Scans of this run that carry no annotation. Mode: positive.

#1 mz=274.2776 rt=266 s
103.054,4; 105.068,10; 106.087,5
132.081,6; 186.127,5; 194.189,4
240.243,4; 241.238,4; 256.259,8
274.274,100

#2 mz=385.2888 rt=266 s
105.070,15; 164.044,8; 252.147,11
281.222,9; 297.196,11; 364.160,8
383.207,9; 383.237,9; 383.278,14
385.284,100

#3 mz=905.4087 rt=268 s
94.043,6; 296.174,4; 307.271,5
414.294,5; 699.388,5; 833.294,3
887.337,5; 903.533,5; 905.397,100

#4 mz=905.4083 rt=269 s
115.085,8; 184.076,11; 324.217,7
359.175,7; 390.196,7; 425.201,8
485.840,7; 618.424,7; 774.229,7
905.397,100

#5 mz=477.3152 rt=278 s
105.071,18; 327.205,9; 340.211,10
401.696,10; 431.265,12; 443.263,11
449.283,10; 457.360,12; 475.224,10
477.310,100

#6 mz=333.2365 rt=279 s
103.050,16; 105.069,72; 117.060,11
132.081,22; 146.096,13; 202.161,43
203.162,10; 236.143,40; 313.261,10
333.233,100

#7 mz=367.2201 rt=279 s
103.052,9; 105.069,28; 115.072,8
172.109,7; 236.143,22; 307.148,11
333.212,9; 337.402,8; 365.248,18
367.216,100

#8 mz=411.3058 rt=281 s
105.068,26; 119.085,14; 125.002,15
222.154,14; 275.153,16; 309.159,11
323.211,15; 409.182,13; 409.262,13
411.301,100

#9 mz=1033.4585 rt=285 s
104.107,3; 184.080,5; 292.177,3
328.158,3; 433.201,3; 486.129,5
607.147,4; 790.902,5; 1033.447,100

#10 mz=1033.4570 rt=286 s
171.096,7; 337.124,8; 390.322,8
433.200,6; 504.115,6; 611.291,5
1033.446,100

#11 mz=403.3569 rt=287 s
105.070,31; 158.052,6; 174.077,7
298.274,100; 299.275,15; 300.292,8
333.264,7; 374.282,7; 401.177,11
401.287,10

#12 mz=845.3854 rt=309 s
197.105,7; 201.236,8; 305.129,7
344.083,9; 437.190,21; 481.165,7
487.143,8; 693.588,8; 723.438,8
845.374,100

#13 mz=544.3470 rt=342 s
104.106,15; 105.068,7; 125.000,13
166.062,7; 184.074,100; 186.075,7
353.177,8; 369.141,6; 433.790,6
544.341,47

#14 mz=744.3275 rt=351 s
148.108,7; 184.075,10; 250.114,7
340.158,7; 420.070,7; 470.144,7
529.242,6; 548.134,9; 742.344,9
744.318,100

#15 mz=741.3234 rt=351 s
173.079,74; 218.153,95; 289.112,89
433.201,83; 552.739,94; 594.273,99
628.067,91; 720.345,100; 733.853,89
741.313,92

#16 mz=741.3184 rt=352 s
155.072,71; 217.112,100; 239.999,46
409.188,44; 455.002,53; 466.739,45
489.183,53; 591.265,48; 616.275,71
737.839,45

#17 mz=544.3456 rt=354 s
104.108,23; 105.109,8; 125.000,17
166.066,8; 184.074,100; 185.076,7
188.105,8; 526.329,6; 542.228,8
542.726,7

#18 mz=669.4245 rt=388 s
184.068,5; 332.220,7; 431.284,7
472.295,7; 516.327,5; 662.324,7
667.336,6; 669.419,100

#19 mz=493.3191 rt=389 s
104.107,24; 124.998,15; 184.073,100
184.104,5; 185.076,11; 313.280,6
416.272,4; 421.253,5; 478.329,7
491.373,7

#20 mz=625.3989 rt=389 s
201.161,3; 212.016,3; 300.097,6
386.700,4; 387.694,3; 517.572,3
565.356,5; 581.267,4; 622.453,5
625.392,100

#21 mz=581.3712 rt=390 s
184.068,6; 186.084,4; 310.129,4
335.182,3; 340.048,4; 486.202,3
556.594,4; 578.421,3; 579.352,4
581.363,100

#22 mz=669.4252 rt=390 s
184.071,5; 338.744,7; 430.133,7
471.287,14; 472.296,18; 473.283,5
616.337,5; 669.421,100

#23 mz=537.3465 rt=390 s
105.071,5; 200.100,6; 208.091,11
291.131,11; 339.946,6; 368.206,7
393.764,7; 519.696,7; 535.376,6
537.341,100

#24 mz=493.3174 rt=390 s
104.106,16; 124.997,10; 184.072,100
185.080,11; 258.106,12; 478.326,8
490.369,10; 491.261,7; 491.373,12
493.313,35

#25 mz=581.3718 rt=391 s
126.150,2; 377.290,2; 394.230,3
427.308,3; 505.544,2; 518.916,2
578.366,2; 578.402,3; 579.293,2
581.364,100

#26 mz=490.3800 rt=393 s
104.107,100; 156.078,62; 187.068,65
314.868,62; 364.179,67; 419.172,84
465.240,70; 471.328,84; 472.336,88
473.263,62

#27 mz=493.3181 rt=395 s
104.107,4; 117.069,3; 142.060,3
155.067,6; 184.075,14; 188.107,3
243.121,4; 276.111,3; 381.183,9
493.313,100

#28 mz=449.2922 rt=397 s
144.102,5; 221.074,5; 347.008,5
357.188,4; 376.182,5; 382.679,4
446.154,4; 446.388,28; 447.383,18
449.287,100

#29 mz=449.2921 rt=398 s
144.100,5; 156.073,4; 337.160,11
338.165,3; 387.171,4; 387.237,3
446.306,4; 446.384,17; 447.387,15
449.288,100

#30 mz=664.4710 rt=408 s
121.062,95; 133.082,60; 186.089,73
233.189,90; 277.215,87; 278.219,98
287.164,47; 501.187,61; 647.434,100
648.447,73

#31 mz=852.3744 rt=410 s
155.070,6; 217.109,6; 339.326,7
646.319,7; 705.308,6; 849.346,5
849.875,5; 850.354,7; 850.423,5
852.365,100

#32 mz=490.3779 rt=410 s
104.106,32; 105.068,15; 132.102,22
360.211,15; 420.177,13; 442.194,15
471.332,13; 472.338,22; 488.349,14
490.373,100

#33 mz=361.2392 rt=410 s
105.070,7; 276.279,8; 302.281,18
352.179,8; 358.233,8; 359.166,5
359.225,7; 359.268,6; 361.236,100

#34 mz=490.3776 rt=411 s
104.108,32; 132.112,11; 143.076,9
184.071,17; 186.081,11; 359.211,10
437.208,11; 471.324,14; 488.353,9
490.373,100

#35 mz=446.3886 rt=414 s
156.073,19; 165.092,19; 277.222,15
315.183,15; 316.187,13; 337.159,16
417.847,15; 419.181,14; 423.213,14
446.383,100

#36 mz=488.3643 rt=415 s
104.108,43; 121.067,15; 133.085,17
147.083,16; 359.205,67; 471.332,100
472.331,49; 473.341,15; 486.375,15
488.359,70

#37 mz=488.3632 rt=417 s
104.106,13; 133.088,13; 164.116,13
277.212,19; 359.205,59; 360.211,18
471.332,100; 472.332,25; 485.380,13
486.365,13

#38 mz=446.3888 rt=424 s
144.096,7; 358.286,7; 365.148,4
393.222,5; 419.169,5; 428.293,6
443.318,5; 444.208,7; 446.385,100

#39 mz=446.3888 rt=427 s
105.070,6; 133.100,8; 240.146,7
383.155,6; 395.087,8; 401.169,9
444.258,9; 446.384,100

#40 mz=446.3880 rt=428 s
105.070,7; 124.999,12; 144.081,7
144.104,8; 313.102,8; 365.145,7
379.154,8; 389.183,8; 401.163,8
446.385,100

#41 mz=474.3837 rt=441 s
105.069,27; 133.085,17; 166.082,15
200.129,19; 225.211,15; 236.149,100
237.152,46; 313.273,18; 471.395,16
472.390,16

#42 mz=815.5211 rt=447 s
165.089,4; 205.097,4; 218.102,4
230.130,5; 292.233,6; 349.175,6
569.628,5; 575.271,4; 805.685,5
815.511,100

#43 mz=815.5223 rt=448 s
132.083,46; 143.078,51; 184.072,83
276.216,47; 322.701,47; 419.183,42
537.347,48; 809.857,49; 811.562,100
812.547,39

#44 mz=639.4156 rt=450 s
184.074,20; 191.065,4; 343.190,4
354.126,4; 400.175,4; 411.472,4
511.826,4; 553.300,4; 636.393,5
639.407,100

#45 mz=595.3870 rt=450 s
105.068,11; 125.000,5; 184.073,41
243.146,6; 321.168,6; 416.729,7
592.402,5; 593.315,6; 593.397,8
595.380,100

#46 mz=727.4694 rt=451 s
157.073,100; 184.076,86; 592.823,97
598.580,98; 627.791,89; 678.683,98
706.383,70; 709.071,94; 723.506,77

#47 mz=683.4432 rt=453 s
220.140,3; 273.134,3; 369.209,3
388.140,3; 527.312,3; 581.100,3
598.329,4; 635.494,3; 681.347,3
683.434,100

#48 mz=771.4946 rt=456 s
153.057,3; 193.118,4; 251.175,4
364.694,3; 457.245,4; 601.212,4
678.388,4; 767.529,4; 768.556,4
771.486,100

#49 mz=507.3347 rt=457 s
104.106,8; 125.000,4; 155.067,4
184.072,5; 301.144,5; 472.259,5
504.384,8; 505.287,4; 505.389,6
507.329,100

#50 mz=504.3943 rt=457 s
104.108,34; 132.099,30; 133.087,50
184.075,60; 359.202,30; 485.355,54
486.345,37; 501.389,39; 502.377,36
504.390,100

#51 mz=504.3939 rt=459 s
104.103,51; 105.069,100; 144.079,51
165.088,45; 173.130,46; 359.210,71
381.184,50; 421.218,44; 485.350,60
502.393,58

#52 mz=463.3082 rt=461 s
127.034,3; 186.083,4; 337.168,4
338.165,5; 377.196,2; 441.236,3
460.396,3; 461.270,2; 461.394,4
463.302,100

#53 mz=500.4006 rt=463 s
236.151,54; 237.152,12; 247.205,14
255.162,12; 359.207,33; 415.188,11
485.348,60; 497.374,13; 497.409,10
500.396,100

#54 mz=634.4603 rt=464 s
121.063,30; 133.086,86; 165.091,43
184.076,39; 247.208,100; 248.207,33
291.230,70; 292.234,38; 617.424,68
618.422,33

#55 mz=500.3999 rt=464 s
236.149,56; 237.154,11; 247.205,15
359.205,25; 380.280,9; 456.210,9
482.384,9; 485.349,30; 486.348,9
500.394,100

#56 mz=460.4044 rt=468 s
111.041,11; 156.077,9; 199.093,14
247.205,7; 315.182,12; 337.165,12
377.195,13; 391.201,9; 441.321,11
460.400,100

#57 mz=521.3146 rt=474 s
104.106,38; 125.000,20; 155.093,13
184.073,100; 294.178,14; 412.680,14
479.247,14; 506.351,24; 519.405,18
521.315,49

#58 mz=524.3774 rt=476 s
104.107,20; 124.999,14; 165.092,7
184.073,74; 506.356,10; 521.308,17
522.312,7; 522.343,11; 522.393,12
524.371,100

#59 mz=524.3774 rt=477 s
104.105,16; 105.069,9; 124.999,9
184.073,74; 258.116,9; 506.365,17
521.307,9; 522.315,12; 522.401,12
524.372,100

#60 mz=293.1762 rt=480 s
99.043,12; 105.068,9; 145.101,6
180.102,8; 181.046,14; 274.155,8
293.173,100

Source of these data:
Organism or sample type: Cyanobacteria
Instrument: maXis
Preparation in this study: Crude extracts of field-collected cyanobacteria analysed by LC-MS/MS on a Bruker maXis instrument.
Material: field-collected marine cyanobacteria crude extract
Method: maXis LC-MS/MS
Title: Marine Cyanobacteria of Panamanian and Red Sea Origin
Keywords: cyanobacteria
MassIVE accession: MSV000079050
